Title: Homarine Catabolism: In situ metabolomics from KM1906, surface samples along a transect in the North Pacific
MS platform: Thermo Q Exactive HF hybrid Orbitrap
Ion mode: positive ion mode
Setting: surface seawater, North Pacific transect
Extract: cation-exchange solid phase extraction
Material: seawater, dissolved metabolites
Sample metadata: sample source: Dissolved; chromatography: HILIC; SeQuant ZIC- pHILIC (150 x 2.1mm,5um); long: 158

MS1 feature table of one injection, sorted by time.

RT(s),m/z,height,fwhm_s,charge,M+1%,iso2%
126,428.275,1.9e4,5,-,-,-
127,91.030,7.3e4,300,-,-,-
127,189.113,5.9e4,33,-,-,-
127,275.233,5.9e4,7,-,-,-
127,513.134,5.5e4,8,-,-,-
127,134.071,3.2e4,6,-,-,-
127,179.118,2.8e4,15,-,-,-
127,353.936,2.6e4,24,-,-,-
127,72.045,2.3e4,5,-,-,-
127,141.102,2.3e4,6,-,-,-
127,160.097,2.2e4,12,-,-,-
127,358.234,2.1e4,9,-,-,-
127,241.144,2.0e4,8,-,-,-
127,166.061,2.0e4,6,-,-,-
127,264.066,1.7e4,7,-,-,-
127,113.071,1.6e4,9,-,-,-
128,103.087,7.4e4,6,-,-,-
128,133.086,7.0e4,6,-,-,-
128,141.113,6.8e4,4,-,-,-
128,343.295,5.7e4,27,-,-,-
128,115.089,5.5e4,6,-,-,-
128,177.112,5.3e4,6,-,-,-
128,466.982,3.4e4,7,-,-,-
128,215.139,2.2e4,12,-,-,-
128,227.318,2.1e4,5,-,-,-
128,157.097,1.7e4,7,-,-,-
129,143.118,6.7e4,7,-,-,-
130,246.170,5.0e4,12,-,-,-
130,122.060,4.5e4,9,-,-,-
130,134.060,3.8e4,11,-,-,-
130,355.368,2.9e4,25,-,-,-
130,267.171,1.7e4,6,-,-,-
130,136.100,7.2e4,6,-,-,-
130,211.076,5.8e4,5,-,-,-
130,234.170,5.4e4,9,-,-,-
130,312.040,3.6e4,12,-,-,-
130,129.102,3.6e4,11,-,-,-
130,113.079,3.0e4,6,-,-,-
130,268.154,2.2e4,8,-,-,-
130,318.300,1.8e4,10,-,-,-
